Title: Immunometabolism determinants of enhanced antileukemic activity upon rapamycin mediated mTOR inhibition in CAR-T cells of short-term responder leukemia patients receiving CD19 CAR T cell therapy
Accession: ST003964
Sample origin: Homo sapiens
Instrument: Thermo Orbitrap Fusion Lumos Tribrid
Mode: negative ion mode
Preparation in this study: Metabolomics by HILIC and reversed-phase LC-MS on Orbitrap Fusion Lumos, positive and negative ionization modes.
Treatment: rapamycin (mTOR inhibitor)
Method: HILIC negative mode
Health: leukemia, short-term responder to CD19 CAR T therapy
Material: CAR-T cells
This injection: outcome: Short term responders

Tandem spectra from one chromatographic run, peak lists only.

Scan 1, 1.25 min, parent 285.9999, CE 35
59.0135	1.00
141.9571	0.03
201.9782	0.04

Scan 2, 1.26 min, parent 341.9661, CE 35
68.9955	0.69
112.9853	1.00

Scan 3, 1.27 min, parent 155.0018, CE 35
59.0136	1.00

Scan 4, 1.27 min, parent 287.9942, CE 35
59.0136	1.00
60.0169	0.13
144.9519	0.02
204.9733	0.03

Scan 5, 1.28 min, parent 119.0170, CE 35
59.0135	1.00

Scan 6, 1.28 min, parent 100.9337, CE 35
41.9982	1.00
59.0136	0.06

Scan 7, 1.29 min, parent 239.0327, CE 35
59.0135	1.00
74.9905	0.34
91.0218	0.33
93.0010	0.17
149.0093	0.10
195.1387	0.03
223.0280	0.55

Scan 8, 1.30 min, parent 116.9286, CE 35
59.0135	0.03
99.9255	1.00
100.9256	0.05
116.9282	0.55

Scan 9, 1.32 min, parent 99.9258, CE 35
59.0136	1.00

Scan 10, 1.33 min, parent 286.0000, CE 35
59.0136	1.00
141.9572	0.03
201.9783	0.03
225.9783	0.03

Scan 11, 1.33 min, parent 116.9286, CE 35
59.0136	0.10
100.9257	1.00
101.9239	0.06

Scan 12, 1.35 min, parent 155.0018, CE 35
59.0136	1.00

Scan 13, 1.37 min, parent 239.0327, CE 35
59.0135	1.00
59.9670	0.02
74.9905	0.62
79.9570	0.04
80.9648	0.03
91.0218	0.59
93.0010	0.31
96.9597	0.02
149.0092	0.16
195.1386	0.04
206.9965	0.02
223.0280	0.87

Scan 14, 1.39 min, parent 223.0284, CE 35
59.0136	0.17
59.9670	0.07
74.9905	1.00
93.0010	0.60
123.9018	0.06
125.8995	0.04
149.0092	0.39
150.9883	0.03
206.9966	0.05
223.0280	0.78

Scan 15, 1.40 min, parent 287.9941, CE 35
59.0135	1.00
60.0169	0.09
61.0178	0.10
61.9881	0.04
145.9499	0.03

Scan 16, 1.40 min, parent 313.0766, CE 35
59.0136	0.03
74.9905	0.19
91.0218	1.00
93.0011	0.12
185.0075	0.04

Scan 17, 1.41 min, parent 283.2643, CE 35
59.0135	0.01
283.2635	1.00

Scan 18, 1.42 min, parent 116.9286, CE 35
99.9255	1.00
116.9282	0.56

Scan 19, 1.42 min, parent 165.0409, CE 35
41.9982	0.03
59.9670	0.06
73.0113	0.04
74.9905	0.84
86.0512	0.04
88.0667	0.10
91.0218	0.22
92.0265	0.06
93.0011	0.47
93.0343	0.05
121.0291	0.15
149.0092	1.00
165.0405	0.14

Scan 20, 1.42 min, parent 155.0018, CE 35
59.0136	1.00

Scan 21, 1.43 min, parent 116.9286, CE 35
59.0135	0.06
100.9256	1.00

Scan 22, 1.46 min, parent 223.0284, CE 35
59.0135	0.22
59.9670	0.06
74.9905	1.00
93.0010	0.54
96.9599	0.02
123.9018	0.04
125.8992	0.04
149.0092	0.42
150.9883	0.02
206.9969	0.04
223.0279	0.82

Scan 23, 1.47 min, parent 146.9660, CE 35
61.9881	1.00

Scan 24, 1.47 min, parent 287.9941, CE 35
59.0135	1.00
143.9516	0.04
203.9726	0.04
227.9728	0.02

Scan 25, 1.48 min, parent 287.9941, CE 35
59.0135	1.00
60.0169	0.13
144.9519	0.02
204.9734	0.03

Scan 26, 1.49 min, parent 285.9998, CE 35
59.0136	1.00
141.9572	0.04
201.9781	0.03

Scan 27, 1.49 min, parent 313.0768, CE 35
59.0135	0.03
74.9905	0.19
91.0218	1.00
93.0011	0.12
185.0075	0.04

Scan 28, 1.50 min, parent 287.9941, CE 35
59.0136	1.00
60.0169	0.07
61.0178	0.09
61.9881	0.02
145.9500	0.02

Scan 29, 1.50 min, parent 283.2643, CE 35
59.0135	0.01
283.2634	1.00

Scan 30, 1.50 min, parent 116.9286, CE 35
99.9255	1.00
116.9282	0.55

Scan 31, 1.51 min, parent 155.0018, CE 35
59.0136	1.00

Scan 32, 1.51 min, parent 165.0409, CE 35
41.9982	0.03
59.9670	0.05
73.0113	0.03
74.9905	0.86
88.0668	0.03
91.0218	0.28
92.0265	0.08
93.0010	0.47
93.0342	0.05
121.0291	0.13
149.0091	1.00
165.0403	0.14

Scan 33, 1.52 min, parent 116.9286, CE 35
59.0136	0.04
100.9256	1.00

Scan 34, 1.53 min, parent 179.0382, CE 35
59.0135	1.00
92.0265	0.05

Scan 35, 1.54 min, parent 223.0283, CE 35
59.0135	0.15
59.9670	0.06
74.9905	1.00
93.0010	0.57
123.9016	0.05
125.8995	0.05
149.0093	0.42
150.9886	0.02
206.9964	0.05
223.0280	0.79

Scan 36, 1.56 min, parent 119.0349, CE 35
59.0136	1.00

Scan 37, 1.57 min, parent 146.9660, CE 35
61.9881	1.00

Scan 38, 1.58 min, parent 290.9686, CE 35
59.0136	0.14
61.9881	1.00
79.9571	0.04
142.9438	0.04

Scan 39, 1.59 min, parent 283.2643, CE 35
59.0135	0.01
283.2635	1.00

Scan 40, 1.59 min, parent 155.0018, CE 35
59.0136	1.00

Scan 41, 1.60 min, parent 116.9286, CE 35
99.9255	1.00
116.9282	0.56

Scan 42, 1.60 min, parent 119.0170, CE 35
59.0136	1.00

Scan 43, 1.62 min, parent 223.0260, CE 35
59.0135	0.12
59.9670	0.07
61.9881	0.11
74.9905	1.00
80.9650	0.04
93.0010	0.63
123.9017	0.04
125.8992	0.03
149.0092	0.39
150.9887	0.02
206.9965	0.07
223.0280	0.79

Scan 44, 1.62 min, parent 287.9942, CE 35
59.0136	1.00
60.0169	0.09
61.0178	0.08
61.9881	0.13
145.9500	0.03

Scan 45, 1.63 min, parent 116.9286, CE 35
59.0136	0.10
100.9256	1.00

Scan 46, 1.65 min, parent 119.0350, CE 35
59.0136	1.00

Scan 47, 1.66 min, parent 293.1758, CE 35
59.0136	0.05
61.9882	0.30
71.0137	0.16
96.9600	0.18
99.0087	0.03
136.0891	0.38
164.0838	0.03
177.0918	0.07
192.1152	0.25
193.1595	0.49
205.1229	0.06
218.0940	0.02
220.1465	0.48
221.1543	1.00
236.1050	0.51
249.1856	0.10
293.1764	0.12

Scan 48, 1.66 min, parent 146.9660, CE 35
61.9881	1.00

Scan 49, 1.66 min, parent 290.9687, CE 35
59.0136	0.10
61.9881	1.00
79.9571	0.03
142.9438	0.04

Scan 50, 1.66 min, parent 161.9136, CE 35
61.9881	0.27
99.9255	0.16
115.9204	1.00
161.9133	0.03

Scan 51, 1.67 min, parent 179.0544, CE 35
59.0136	1.00
60.9928	0.02
61.9881	0.02
92.0264	0.06
93.0344	0.03
117.0536	0.03

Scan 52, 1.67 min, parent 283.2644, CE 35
59.0135	0.01
283.2634	1.00

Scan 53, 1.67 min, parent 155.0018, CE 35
59.0135	1.00

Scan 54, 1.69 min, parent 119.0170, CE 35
59.0136	1.00

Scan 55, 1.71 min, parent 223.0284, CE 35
59.0136	0.21
59.9671	0.05
61.9881	0.28
71.9991	0.02
74.9905	1.00
80.9648	0.05
93.0011	0.59
123.9017	0.08
125.8995	0.06
149.0092	0.44
150.9885	0.03
197.0825	0.03
206.9964	0.06
223.0280	0.79

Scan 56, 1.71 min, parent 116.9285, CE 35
99.9255	1.00
116.9282	0.54

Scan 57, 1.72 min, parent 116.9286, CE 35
59.0136	0.08
100.9256	1.00

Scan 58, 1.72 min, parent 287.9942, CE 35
59.0136	1.00
60.0169	0.08
61.0178	0.09
61.9881	0.25

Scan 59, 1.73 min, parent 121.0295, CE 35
59.0136	1.00
60.0169	0.08
61.0178	0.68
77.0543	0.06
92.0264	0.04
121.0291	0.09

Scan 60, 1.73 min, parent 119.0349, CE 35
59.0136	1.00
